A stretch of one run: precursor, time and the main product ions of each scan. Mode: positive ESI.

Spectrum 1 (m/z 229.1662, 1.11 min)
abundant (>30%):
209.991, 209.091, 186.922, 112.047, 193.928, 100.047, 199.036, 209.259, 153.021, 192.090, 196.084, 183.075
less abundant (5-30%):
207.959, 197.245, 201.897, 204.834, 172.928, 216.022, 197.022, 226.949, 203.991, 135.084

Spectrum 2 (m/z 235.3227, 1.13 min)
abundant (>30%):
189.142, 159.106, 191.094, 175.077, 203.070, 157.073, 217.051, 207.041, 176.099, 185.047, 219.042, 147.102, 151.102, 165.064
less abundant (5-30%):
193.075, 216.149, 173.139, 161.143, 144.027, 149.046, 135.106, 131.127

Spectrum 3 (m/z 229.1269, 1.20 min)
abundant (>30%):
209.891, 208.936, 209.135, 183.096, 169.100, 185.936, 186.880, 191.058
less abundant (5-30%):
140.963, 181.139, 154.913, 114.097, 197.029, 171.046, 151.033, 210.148, 198.992, 218.945, 127.084, 211.043, 200.022

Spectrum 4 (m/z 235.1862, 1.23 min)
abundant (>30%):
189.143, 159.081, 191.123, 175.080, 203.103, 185.081, 157.083, 217.098, 207.130, 147.053, 218.989
less abundant (5-30%):
165.081, 205.066, 139.072, 131.092, 193.054, 216.052, 189.875, 176.148, 179.203, 215.140, 144.082

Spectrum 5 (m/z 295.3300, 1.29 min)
abundant (>30%):
277.107
less abundant (5-30%):
276.144, 179.057, 181.113, 250.956, 259.170, 271.696, 257.926, 275.136, 251.301, 278.957, 204.089, 279.998, 227.130, 257.089, 235.993, 237.047, 278.302, 234.960, 282.865, 231.941, 262.891

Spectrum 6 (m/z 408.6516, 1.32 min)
abundant (>30%):
376.164, 283.136, 190.086, 178.034, 389.129, 391.128, 373.110, 392.145, 371.994, 347.115
less abundant (5-30%):
377.143, 370.938, 283.287, 390.151, 363.049, 381.122, 276.121, 134.172, 301.067, 270.024, 344.995, 220.028

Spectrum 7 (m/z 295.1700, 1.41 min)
abundant (>30%):
277.060, 181.116
less abundant (5-30%):
275.196, 276.075, 250.974, 179.048, 236.103, 261.116, 278.960, 207.013, 263.106, 265.055, 232.985, 248.896, 247.041, 221.098, 277.291, 278.050
low abundance (<5%):
286.897, 128.050, 234.969, 247.963

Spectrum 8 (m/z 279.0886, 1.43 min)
abundant (>30%):
181.067, 219.031, 259.049
less abundant (5-30%):
260.996, 208.127, 182.060, 260.089, 177.021, 262.016, 220.136, 159.177, 243.280, 240.974, 109.090, 151.033, 145.044, 261.208, 207.039, 233.918, 223.237, 247.115, 235.235

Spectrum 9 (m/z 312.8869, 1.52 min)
abundant (>30%):
295.081, 293.033, 219.122, 239.108, 296.966, 279.129, 250.962, 266.052, 267.048, 253.996, 293.885
less abundant (5-30%):
121.977, 265.007, 151.067, 109.121, 221.057, 285.103, 257.016, 278.059, 237.241, 194.059, 281.074

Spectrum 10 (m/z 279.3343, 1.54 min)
abundant (>30%):
218.990, 181.065, 208.040, 261.246, 259.127, 259.987
less abundant (5-30%):
258.931, 191.100, 121.115, 208.987, 217.071, 207.172, 235.073, 161.109, 220.086, 149.155, 243.183, 224.085, 261.975, 234.085, 148.960, 105.077

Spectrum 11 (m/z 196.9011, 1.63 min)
abundant (>30%):
177.160, 176.918, 153.860, 189.146, 167.010, 167.216, 177.965, 117.053
less abundant (5-30%):
186.084

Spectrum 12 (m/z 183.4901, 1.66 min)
abundant (>30%):
123.073, 141.906, 165.118
less abundant (5-30%):
163.001, 160.011, 163.926, 135.121, 113.116

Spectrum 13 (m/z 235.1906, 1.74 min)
abundant (>30%):
159.107, 189.087, 175.080, 191.096, 193.096, 185.091, 203.081, 217.084
less abundant (5-30%):
147.080, 206.997, 204.996, 176.116, 131.099, 157.049, 218.966, 151.111, 179.066, 173.048, 189.221, 189.856, 214.904, 165.126

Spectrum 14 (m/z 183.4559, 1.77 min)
abundant (>30%):
163.039, 123.066, 141.935
less abundant (5-30%):
153.079, 164.994, 140.933, 160.007, 166.871, 171.084, 172.865, 164.155, 123.160

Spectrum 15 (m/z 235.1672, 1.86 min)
abundant (>30%):
159.117, 189.138, 175.093, 191.149, 203.069, 217.059, 207.043, 147.075, 193.060, 185.047, 157.144, 131.097
less abundant (5-30%):
176.176, 216.135, 189.986, 179.125, 161.092, 173.175, 119.105, 139.115, 219.035, 215.000

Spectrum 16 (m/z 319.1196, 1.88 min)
abundant (>30%):
301.102, 211.053
less abundant (5-30%):
283.109, 299.126, 219.021, 265.110, 302.112, 241.065, 231.052, 247.048, 235.074
low abundance (<5%):
267.041, 300.071, 248.005, 221.049, 217.100, 204.993, 257.175, 255.134, 189.089, 258.079, 280.937

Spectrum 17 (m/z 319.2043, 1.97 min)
abundant (>30%):
301.094, 211.063
less abundant (5-30%):
283.114, 219.015, 299.089, 265.099, 302.079, 299.306, 247.004, 241.091, 301.790
low abundance (<5%):
300.146, 235.040, 205.081, 212.028, 267.065, 231.056, 238.025, 272.107, 247.980, 188.969, 217.075

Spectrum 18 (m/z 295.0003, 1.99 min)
abundant (>30%):
277.075
less abundant (5-30%):
276.138, 181.135, 250.940, 259.085, 179.083, 264.954, 249.300, 275.885, 235.986, 221.144, 238.108, 261.174, 271.042, 153.107, 275.097, 252.888, 278.086, 265.886, 278.857, 267.172, 280.053

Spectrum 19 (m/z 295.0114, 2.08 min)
abundant (>30%):
277.108
less abundant (5-30%):
181.074, 276.091, 161.135, 275.209, 179.165, 250.992, 278.924, 259.158, 195.047, 280.005, 233.056, 157.079, 235.045, 263.114, 258.071
low abundance (<5%):
123.039, 149.059, 252.897, 235.935, 234.145, 274.762

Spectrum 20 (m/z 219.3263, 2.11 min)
abundant (>30%):
189.070, 190.899, 199.049, 159.072, 200.018, 135.053, 177.048, 208.113, 212.054, 141.087, 191.092

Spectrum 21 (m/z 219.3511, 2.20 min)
abundant (>30%):
190.942, 208.108, 201.072, 161.108, 145.115, 215.905, 159.106
less abundant (5-30%):
173.120, 123.100, 176.834, 192.897, 203.085, 158.022

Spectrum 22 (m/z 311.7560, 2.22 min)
abundant (>30%):
292.111, 293.122, 218.991, 294.126, 294.907, 283.052
less abundant (5-30%):
251.959, 266.115, 201.056, 281.962, 274.926, 160.005, 223.047, 237.979, 235.116, 210.954, 288.337, 269.763, 237.142, 177.139, 266.972, 286.807

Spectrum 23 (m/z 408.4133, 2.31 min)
abundant (>30%):
376.151, 391.073, 178.007, 283.176, 317.143, 390.161, 232.058, 371.910, 363.138, 369.967, 213.053, 370.897, 362.046, 147.955, 385.750, 258.061, 388.967, 389.195, 384.813, 382.017, 373.939, 349.066

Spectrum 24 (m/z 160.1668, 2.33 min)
abundant (>30%):
141.959, 149.939, 106.928, 158.008
less abundant (5-30%):
114.969, 139.982, 141.040

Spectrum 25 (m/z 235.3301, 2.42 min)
abundant (>30%):
217.073, 203.084, 159.126, 189.076, 191.074, 175.139, 185.082, 176.096, 131.115
less abundant (5-30%):
157.062, 147.083, 207.130, 205.026, 161.111, 189.902, 179.080, 219.052, 193.081, 215.051, 151.052, 220.012, 208.978

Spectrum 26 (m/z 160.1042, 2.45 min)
abundant (>30%):
141.965, 114.996
less abundant (5-30%):
113.914, 150.018, 136.959

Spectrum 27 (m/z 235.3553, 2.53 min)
abundant (>30%):
189.117, 191.114, 175.163, 159.114, 203.046, 217.089, 218.987, 207.031, 176.092, 147.146, 185.150
less abundant (5-30%):
157.088, 193.056, 131.141, 216.118, 205.062, 189.898, 179.141, 133.088, 145.083, 173.073, 161.108

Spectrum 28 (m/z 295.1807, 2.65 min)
abundant (>30%):
277.092
less abundant (5-30%):
181.037, 276.089, 275.133, 250.937, 259.111, 272.720, 195.038, 278.048, 190.903, 178.966, 247.070, 257.174, 230.109, 221.057, 283.201, 216.178
low abundance (<5%):
265.982, 204.077, 222.949, 249.082, 231.112

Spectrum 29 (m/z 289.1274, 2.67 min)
abundant (>30%):
271.089, 211.042
less abundant (5-30%):
241.065, 253.129, 270.101, 269.018, 130.991, 130.140, 266.886, 243.041, 223.025, 261.017, 225.105, 191.058
low abundance (<5%):
199.179, 207.045, 279.110, 235.024, 226.027, 273.142, 231.074, 244.905

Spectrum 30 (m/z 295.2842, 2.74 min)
abundant (>30%):
277.068
less abundant (5-30%):
278.062, 260.081, 235.970, 179.015, 276.069, 181.057, 266.048, 249.109, 217.127, 276.217, 275.078, 250.991, 248.027, 235.075, 271.210, 177.063, 161.106, 265.081, 263.959, 220.138, 254.147

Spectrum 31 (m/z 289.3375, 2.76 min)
abundant (>30%):
271.048, 211.047
less abundant (5-30%):
253.054, 241.054, 270.081, 225.098, 261.157, 243.141, 242.101, 269.116
low abundance (<5%):
118.154, 232.991, 272.059, 214.084, 212.980, 176.995, 230.124, 242.901, 105.964, 260.103, 134.030, 203.047

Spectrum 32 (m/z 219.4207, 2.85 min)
abundant (>30%):
204.928, 201.179, 183.112, 199.084, 199.971, 172.991, 174.991, 202.839, 217.897, 158.116, 171.834

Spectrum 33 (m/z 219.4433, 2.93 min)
abundant (>30%):
201.119, 198.988, 175.035, 100.116, 201.892, 191.071, 174.147, 155.022

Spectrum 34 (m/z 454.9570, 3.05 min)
abundant (>30%):
323.135
less abundant (5-30%):
436.047, 436.939, 218.989, 419.125, 435.025, 324.205, 407.044, 321.014, 215.087, 394.175, 418.162, 437.287, 420.147, 423.117, 422.126, 287.048, 396.091, 157.078, 437.952, 417.059, 410.954

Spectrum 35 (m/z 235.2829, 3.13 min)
abundant (>30%):
191.134, 159.102, 189.091, 203.045, 175.083, 217.069, 205.031, 157.126, 193.152, 147.096, 185.086
less abundant (5-30%):
207.042, 219.042, 131.081, 189.964, 176.115, 151.083, 215.998, 215.092, 161.063, 144.010, 105.088

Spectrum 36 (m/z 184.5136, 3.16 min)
abundant (>30%):
141.960, 123.083, 165.034
less abundant (5-30%):
159.875, 126.983, 155.054, 160.085, 180.959, 173.834, 172.022, 101.991

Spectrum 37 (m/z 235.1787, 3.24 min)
abundant (>30%):
189.103, 159.076, 191.140, 219.019, 175.106, 203.063, 157.095, 193.085, 207.005, 185.116
less abundant (5-30%):
215.114, 217.080, 205.052, 131.104, 176.118, 147.173, 189.954, 151.075, 139.041, 173.054, 144.073, 105.105

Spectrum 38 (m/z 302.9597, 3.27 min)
abundant (>30%):
283.083, 285.093, 284.090
less abundant (5-30%):
265.029
low abundance (<5%):
278.767, 211.079, 195.025, 286.126, 217.054, 280.794, 281.083, 188.965, 242.073, 233.164, 257.986, 245.021, 129.022, 212.099, 256.156, 278.243, 270.710, 273.157

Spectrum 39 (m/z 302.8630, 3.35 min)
abundant (>30%):
283.064
less abundant (5-30%):
284.040, 285.060, 265.092
low abundance (<5%):
215.116, 241.126, 217.097, 286.807, 208.922, 271.032, 237.097, 301.343, 161.835, 259.084, 260.172, 266.188, 256.977, 254.031, 227.051

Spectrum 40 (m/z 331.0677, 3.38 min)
abundant (>30%):
313.101
less abundant (5-30%):
314.097, 311.137, 312.023, 313.335, 169.116, 304.089, 284.951, 240.099, 265.084, 286.039, 211.084, 292.994, 295.133, 314.987, 316.818, 251.080, 269.062, 214.969
low abundance (<5%):
289.137, 229.205, 306.842

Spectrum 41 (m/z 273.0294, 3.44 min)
abundant (>30%):
255.103
less abundant (5-30%):
237.052, 144.065, 209.089, 225.023, 195.085, 211.056, 253.065, 111.072, 256.059
low abundance (<5%):
241.074, 253.307, 157.147, 231.136, 226.138, 212.817, 253.971, 254.223, 235.295, 228.142, 212.052, 256.245

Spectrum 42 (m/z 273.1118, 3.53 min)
abundant (>30%):
255.040, 253.078, 254.143, 144.103, 237.070
less abundant (5-30%):
209.167, 271.036, 253.923, 240.044, 195.070, 256.028, 225.093, 262.711, 257.186, 199.939, 188.226, 246.056, 235.133, 255.273, 226.046, 227.047, 219.097

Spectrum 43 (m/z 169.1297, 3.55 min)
abundant (>30%):
149.059, 150.143, 159.959, 151.022

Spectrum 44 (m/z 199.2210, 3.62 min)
abundant (>30%):
181.095, 158.879, 178.996, 180.004
less abundant (5-30%):
148.116

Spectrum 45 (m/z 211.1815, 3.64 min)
abundant (>30%):
193.097, 183.155, 149.119, 190.973, 138.073
less abundant (5-30%):
192.139, 150.141, 155.119, 177.036, 153.036, 175.138, 191.203, 141.178, 191.803

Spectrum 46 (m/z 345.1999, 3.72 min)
abundant (>30%):
313.078
less abundant (5-30%):
327.146, 169.039, 314.052, 307.125, 328.096, 325.134
low abundance (<5%):
214.999, 285.024, 314.201, 308.148, 202.199, 215.258, 269.085, 316.988, 311.067, 201.230, 336.060, 297.955, 200.178, 216.095, 328.721

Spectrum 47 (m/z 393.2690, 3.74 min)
abundant (>30%):
375.090, 376.122, 268.157, 374.127, 373.094, 300.068, 279.117, 148.974, 216.054, 360.083, 362.096, 278.773, 361.105, 363.306, 157.140, 269.156
less abundant (5-30%):
345.845, 334.101, 377.047, 385.840, 348.054, 357.036

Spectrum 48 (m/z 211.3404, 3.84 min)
abundant (>30%):
183.156, 138.085, 167.044
less abundant (5-30%):
155.059, 190.901, 151.137, 193.030, 175.178, 191.104, 150.968, 115.076, 194.897, 186.022, 127.146, 168.991, 181.178, 166.198, 194.143, 192.084, 162.865
low abundance (<5%):
189.114, 133.015

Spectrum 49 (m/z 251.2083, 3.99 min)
abundant (>30%):
207.040, 232.059, 231.100
less abundant (5-30%):
233.079, 191.036, 215.079, 203.110, 221.052, 188.950, 137.013, 219.096, 209.072, 205.169, 190.129, 235.951, 173.098, 194.152, 122.981, 149.082, 158.098, 147.075, 192.021

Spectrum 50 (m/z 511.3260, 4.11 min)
abundant (>30%):
467.090, 493.325, 492.098, 453.111, 495.036, 454.113, 484.247, 494.090, 368.184, 448.181, 427.803, 493.029, 463.533, 465.923, 480.989, 490.444, 367.196, 472.918, 447.093
less abundant (5-30%):
450.100, 395.199, 486.422

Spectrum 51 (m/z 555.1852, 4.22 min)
abundant (>30%):
511.226, 491.150, 536.329, 492.322, 538.016, 497.145, 537.198
less abundant (5-30%):
485.181, 547.712, 414.959, 378.245, 467.198, 535.888, 535.433, 540.835, 441.058, 512.236, 522.595, 519.835, 442.053, 398.459, 439.012

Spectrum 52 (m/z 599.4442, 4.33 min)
abundant (>30%):
555.219, 511.251, 537.165
less abundant (5-30%):
556.181, 563.829, 581.223, 467.170, 576.385, 580.208, 469.094, 583.151, 381.900, 423.175, 542.772, 526.011, 535.156, 507.243, 572.147, 494.076, 341.241, 411.084, 483.147

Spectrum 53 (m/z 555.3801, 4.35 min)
abundant (>30%):
493.182, 538.192, 536.041, 508.027, 293.105, 511.143, 316.929, 520.966, 524.297, 441.084, 285.088, 513.081, 519.049, 533.451, 514.031, 520.073, 534.082, 344.052, 335.049, 535.310, 535.761, 492.180

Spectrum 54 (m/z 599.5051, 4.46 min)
abundant (>30%):
554.067, 555.192, 561.968, 580.094, 536.087, 562.931, 551.993, 564.059, 534.136, 436.965, 449.232, 544.178, 553.059, 581.055, 437.965, 319.992, 561.459, 562.148, 568.417, 589.054, 417.098, 583.163

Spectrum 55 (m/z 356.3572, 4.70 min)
abundant (>30%):
338.197
less abundant (5-30%):
339.196, 189.166
low abundance (<5%):
278.169, 205.168, 147.118, 260.163, 133.095, 190.180, 119.060

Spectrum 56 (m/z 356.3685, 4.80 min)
abundant (>30%):
338.204
less abundant (5-30%):
339.168, 189.182, 278.166
low abundance (<5%):
133.069, 205.107, 320.147, 190.183, 270.273, 279.140, 333.764, 147.038, 261.092, 337.078, 265.191, 260.228, 149.052, 284.041, 323.077, 289.709, 331.336, 319.134

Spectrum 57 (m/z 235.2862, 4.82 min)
abundant (>30%):
191.034
less abundant (5-30%):
217.097, 175.135, 193.154, 159.148
low abundance (<5%):
174.096, 123.081, 202.991, 215.171, 189.007, 216.762, 216.097, 187.062, 189.186, 105.095, 147.080, 148.986, 177.031, 139.006, 160.057, 184.937, 131.174

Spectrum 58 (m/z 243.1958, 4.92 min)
abundant (>30%):
216.098, 172.049, 200.035
less abundant (5-30%):
197.973, 147.022, 204.991, 174.091, 153.022, 222.960, 214.116, 186.022, 182.960
low abundance (<5%):
141.959, 184.959, 192.084, 205.255, 224.136, 175.051, 159.115, 223.162

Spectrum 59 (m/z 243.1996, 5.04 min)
abundant (>30%):
197.130, 205.971, 223.074, 225.128, 215.096
less abundant (5-30%):
200.012, 172.180, 155.089, 183.025, 167.958, 206.141, 216.139, 199.253, 213.076, 208.067, 145.128, 206.941, 109.095, 187.044, 201.142, 185.993, 143.159

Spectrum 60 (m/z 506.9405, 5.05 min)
abundant (>30%):
343.929, 342.940, 344.930
less abundant (5-30%):
490.058, 346.021, 489.217, 491.200, 341.966, 265.089, 492.158, 488.212, 487.088
low abundance (<5%):
475.763, 460.024, 230.049, 472.226, 445.249, 487.913, 377.911, 363.176, 433.201, 482.017

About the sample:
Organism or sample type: Fungi
Mass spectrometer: amaZon X
Study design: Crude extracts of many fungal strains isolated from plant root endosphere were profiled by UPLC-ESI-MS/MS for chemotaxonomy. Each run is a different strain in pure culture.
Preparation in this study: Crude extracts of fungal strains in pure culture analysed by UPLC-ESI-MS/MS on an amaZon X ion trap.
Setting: root endosphere isolate
Method: UPLC-ESI-MS/MS, amaZon X
Material: crude extract of pure fungal culture
Data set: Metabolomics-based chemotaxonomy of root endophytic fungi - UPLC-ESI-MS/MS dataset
